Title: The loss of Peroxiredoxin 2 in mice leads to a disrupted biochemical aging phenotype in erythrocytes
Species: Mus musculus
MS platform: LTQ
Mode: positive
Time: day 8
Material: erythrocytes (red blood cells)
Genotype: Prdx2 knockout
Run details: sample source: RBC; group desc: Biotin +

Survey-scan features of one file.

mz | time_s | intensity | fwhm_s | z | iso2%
198.0 | 213 | 1.4e7 | 2 | - | -
199.0 | 213 | 3.8e6 | 2 | 1 | 2
182.1 | 213 | 1.3e6 | 2 | 1 | 2
377.1 | 213 | 8.8e4 | 2 | - | -
240.0 | 213 | 7.3e4 | 2 | - | -
181.2 | 214 | 5.3e6 | 2 | - | -
203.1 | 214 | 1.9e6 | 2 | - | -
180.2 | 214 | 8.5e5 | 2 | - | -
135.2 | 214 | 7.8e5 | 3 | - | -
136.2 | 214 | 1.8e5 | 3 | 1 | -
445.9 | 214 | 1.4e5 | 3 | - | -
377.8 | 214 | 1.3e5 | 2 | 1 | -
382.9 | 214 | 1.2e5 | 2 | - | -
179.2 | 214 | 1.1e5 | 2 | - | -
360.7 | 214 | 1.0e5 | 2 | 1 | -
315.0 | 214 | 8.4e4 | 2 | - | -
219.1 | 214 | 7.8e4 | 2 | - | -
423.2 | 214 | 7.6e4 | 3 | - | -
202.2 | 214 | 2.5e5 | 2 | - | -
579.0 | 214 | 1.1e5 | 2 | - | -
444.9 | 214 | 7.6e4 | 2 | - | -
464.0 | 214 | 7.3e4 | 3 | 1 | -
173.0 | 219 | 1.2e5 | 21 | - | -
316.0 | 226 | 9.2e4 | 2 | 1 | 11
150.1 | 228 | 5.9e5 | 3 | - | -
361.1 | 235 | 1.1e5 | 2 | 1 | 9
206.1 | 235 | 1.0e5 | 2 | - | -
288.2 | 236 | 2.2e5 | 2 | 1 | -
318.9 | 237 | 3.8e5 | 2 | - | -
319.9 | 237 | 1.8e5 | 2 | - | -
302.1 | 237 | 1.6e5 | 2 | - | -
325.2 | 237 | 9.6e4 | 2 | 1 | 22
303.2 | 237 | 7.8e4 | 2 | - | -
320.9 | 237 | 7.3e4 | 2 | 1 | -
301.1 | 237 | 1.9e5 | 2 | - | -
324.2 | 237 | 1.8e5 | 2 | - | -
318.1 | 237 | 9.4e4 | 2 | - | -
195.9 | 251 | 1.5e5 | 55 | - | -
212.0 | 251 | 1.2e6 | 2 | - | -
213.0 | 251 | 3.6e5 | 2 | 1 | -
195.2 | 251 | 2.7e5 | 2 | - | -
217.1 | 251 | 1.4e5 | 2 | - | -
254.0 | 251 | 9.6e4 | 2 | - | -
278.2 | 253 | 1.1e7 | 2 | 1 | 2
590.9 | 253 | 1.1e5 | 2 | - | -
592.0 | 253 | 7.3e4 | 2 | 1 | 22
227.0 | 274 | 3.2e5 | 2 | 1 | -
290.0 | 274 | 8.1e4 | 2 | - | -
226.0 | 275 | 9.9e5 | 2 | - | -
209.1 | 275 | 1.6e5 | 2 | - | -
231.2 | 275 | 9.4e4 | 2 | - | -
316.3 | 275 | 9.9e4 | 2 | 1 | -
390.0 | 276 | 1.1e5 | 2 | - | -
389.1 | 276 | 9.2e4 | 2 | - | -
514.1 | 276 | 1.6e5 | 2 | 1 | 10
284.2 | 276 | 3.8e5 | 2 | - | -
285.2 | 276 | 1.6e5 | 2 | - | -
306.2 | 276 | 1.1e5 | 2 | - | -
330.9 | 278 | 8.7e5 | 2 | - | -
331.9 | 278 | 5.1e5 | 2 | 1 | 7
314.2 | 278 | 4.8e5 | 2 | - | -
330.2 | 278 | 3.9e5 | 2 | - | -
268.2 | 278 | 2.8e5 | 2 | - | -
315.1 | 278 | 2.5e5 | 2 | - | -
336.2 | 278 | 2.3e5 | 2 | - | -
269.2 | 278 | 1.4e5 | 2 | - | -
337.2 | 278 | 1.1e5 | 2 | 1 | -
313.3 | 278 | 1.0e5 | 2 | - | -
643.9 | 278 | 8.7e4 | 2 | - | -
644.6 | 278 | 8.0e4 | 4 | - | -
615.2 | 279 | 6.9e5 | 2 | 1 | 8
223.0 | 281 | 3.2e5 | 2 | 1 | -
576.6 | 283 | 8.0e4 | 2 | 1 | -
727.1 | 284 | 8.3e4 | 2 | 1 | -
585.4 | 284 | 1.0e5 | 2 | - | -
595.1 | 284 | 8.5e4 | 2 | 1 | 20
586.2 | 284 | 7.2e4 | 2 | - | -
594.2 | 284 | 1.3e5 | 2 | - | -
738.2 | 284 | 8.9e4 | 2 | - | -
612.7 | 285 | 1.8e5 | 2 | 1 | -
603.0 | 285 | 1.6e5 | 2 | - | -
603.9 | 285 | 1.2e5 | 1 | - | -
604.9 | 285 | 9.6e4 | 2 | 1 | -
749.1 | 285 | 9.6e4 | 2 | 1 | -
484.2 | 285 | 8.6e4 | 2 | 1 | -
611.8 | 285 | 2.3e5 | 2 | - | -
760.3 | 285 | 8.4e4 | 2 | 1 | -
621.6 | 286 | 2.4e5 | 1 | 1 | 12
620.6 | 286 | 2.1e5 | 2 | - | -
619.0 | 286 | 7.8e4 | 3 | - | -
629.4 | 286 | 3.3e5 | 2 | 1 | 24
793.2 | 286 | 1.5e5 | 1 | 1 | -
782.2 | 286 | 1.0e5 | 2 | 1 | -
625.9 | 286 | 8.6e4 | 2 | 1 | -
639.3 | 286 | 2.1e5 | 2 | 1 | 13
644.0 | 286 | 7.0e4 | 3 | - | -
648.1 | 287 | 1.9e5 | 2 | - | -
804.2 | 287 | 1.4e5 | 2 | 1 | -
638.2 | 287 | 1.4e5 | 3 | - | -
649.0 | 287 | 1.3e5 | 2 | 1 | -
